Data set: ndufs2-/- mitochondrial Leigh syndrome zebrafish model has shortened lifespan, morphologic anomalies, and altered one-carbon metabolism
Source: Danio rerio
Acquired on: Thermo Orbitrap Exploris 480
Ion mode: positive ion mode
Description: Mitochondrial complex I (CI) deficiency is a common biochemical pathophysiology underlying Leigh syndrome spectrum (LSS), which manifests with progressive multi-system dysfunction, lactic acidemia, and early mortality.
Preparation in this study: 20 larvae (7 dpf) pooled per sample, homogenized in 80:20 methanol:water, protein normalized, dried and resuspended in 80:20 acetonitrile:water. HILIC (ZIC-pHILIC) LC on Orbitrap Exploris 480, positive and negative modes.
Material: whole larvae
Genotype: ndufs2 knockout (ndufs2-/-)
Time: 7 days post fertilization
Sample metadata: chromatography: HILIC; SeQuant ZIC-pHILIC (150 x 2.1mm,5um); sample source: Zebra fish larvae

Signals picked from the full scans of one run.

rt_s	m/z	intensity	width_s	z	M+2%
540	428.038	7.3e6	11	1	2
540	1031.625	2.9e6	44	-	-
540	1031.534	2.3e6	39	-	-
540	1134.586	2.3e6	49	-	-
542	1134.686	3.0e6	40	1	-
542	1031.807	3.0e6	44	-	-
543	212.044	2.1e7	9	-	-
548	1134.787	3.5e6	40	-	-
548	294.076	3.2e6	10	1	5
548	291.131	3.2e6	10	1	2
548	1134.887	3.1e6	44	-	-
548	1135.087	2.2e6	39	-	-
550	1031.716	2.9e6	39	-	-
553	122.081	1.4e7	19	-	-
553	243.027	3.2e6	10	1	-
553	1031.898	2.4e6	37	-	-
555	219.006	3.4e6	10	1	-
556	118.087	4.7e6	10	-	-
559	122.081	1.6e7	23	-	-
559	242.643	2.2e6	13	2	-
560	427.096	2.6e6	10	1	8
560	315.081	2.1e6	17	1	-
562	132.077	4.4e6	53	-	-
565	333.094	2.4e6	11	1	-
566	287.088	2.6e6	10	1	-
569	405.011	9.4e6	10	1	2
569	584.090	2.9e6	10	1	3
571	118.087	5.0e6	9	-	-
572	225.017	3.6e6	9	1	-
575	183.062	5.7e6	7	-	-
575	790.004	2.5e6	10	1	12
575	509.001	2.3e6	6	-	-
576	529.985	3.0e6	29	-	-
578	627.950	2.5e6	19	1	17
579	589.010	2.6e7	16	1	13
579	183.062	7.5e6	13	1	14
579	509.001	3.0e6	11	-	-
580	508.004	1.7e8	16	1	2
580	529.973	1.0e8	14	1	14
580	571.000	3.7e7	14	1	14
580	1036.970	1.7e7	11	1	13
580	1015.001	1.0e7	13	1	7
580	165.051	6.2e6	11	1	15
580	1058.939	5.2e6	11	1	30
580	586.977	3.9e6	13	-	-
580	551.955	2.8e6	21	1	15
582	181.029	3.3e6	17	1	-
583	212.096	6.7e6	24	1	5
585	122.081	1.0e7	16	-	-
585	118.086	4.2e6	6	-	-
588	136.062	3.1e6	17	-	-
589	252.054	2.4e6	11	1	-
589	248.077	2.3e6	16	-	-
591	613.160	3.6e7	6	1	9
591	114.066	8.3e6	9	-	-
592	118.086	4.7e6	9	-	-
592	480.140	4.2e6	11	1	4
596	114.066	8.3e6	10	-	-
596	212.096	5.1e6	9	-	-
598	635.142	2.4e6	13	1	7
599	122.081	1.4e7	13	-	-
599	118.086	5.6e6	19	-	-
601	206.152	3.6e6	7	1	-
605	122.081	1.4e7	16	-	-
605	114.066	6.1e6	7	-	-
605	156.077	3.0e6	6	-	-
605	132.077	2.2e6	23	1	-
611	206.152	1.1e7	7	2	-
611	293.099	7.0e6	19	1	-
615	212.096	2.8e6	42	-	-
623	122.081	8.5e6	7	-	-
628	114.066	6.2e6	22	-	-
628	118.086	5.1e6	19	-	-
629	484.977	1.2e7	6	1	-
632	547.973	5.1e6	11	1	13
632	502.003	4.3e6	13	1	3
632	506.946	3.9e6	11	1	12
642	203.151	3.5e6	6	-	-
642	505.962	2.8e6	7	1	13
644	122.081	1.3e7	14	-	-
644	483.993	8.0e6	13	1	2
646	746.100	2.7e6	14	1	5
649	122.081	1.3e7	19	-	-
651	114.066	6.2e6	16	-	-
651	132.102	2.1e6	29	-	-
654	203.151	1.4e7	11	1	1
656	203.151	1.3e7	6	-	-
659	118.086	4.9e6	13	-	-
661	114.066	5.2e6	4	-	-
665	114.066	5.9e6	24	-	-
665	118.086	5.4e6	7	-	-
666	357.250	7.2e6	7	-	-
668	189.160	2.3e6	6	-	-
669	369.251	2.0e6	7	-	-
669	179.129	2.0e6	7	-	-
672	523.999	1.6e7	14	1	3
672	563.979	5.0e6	14	1	13
672	545.969	2.1e6	14	1	15
674	118.087	4.9e6	19	-	-
675	122.081	9.3e6	7	-	-
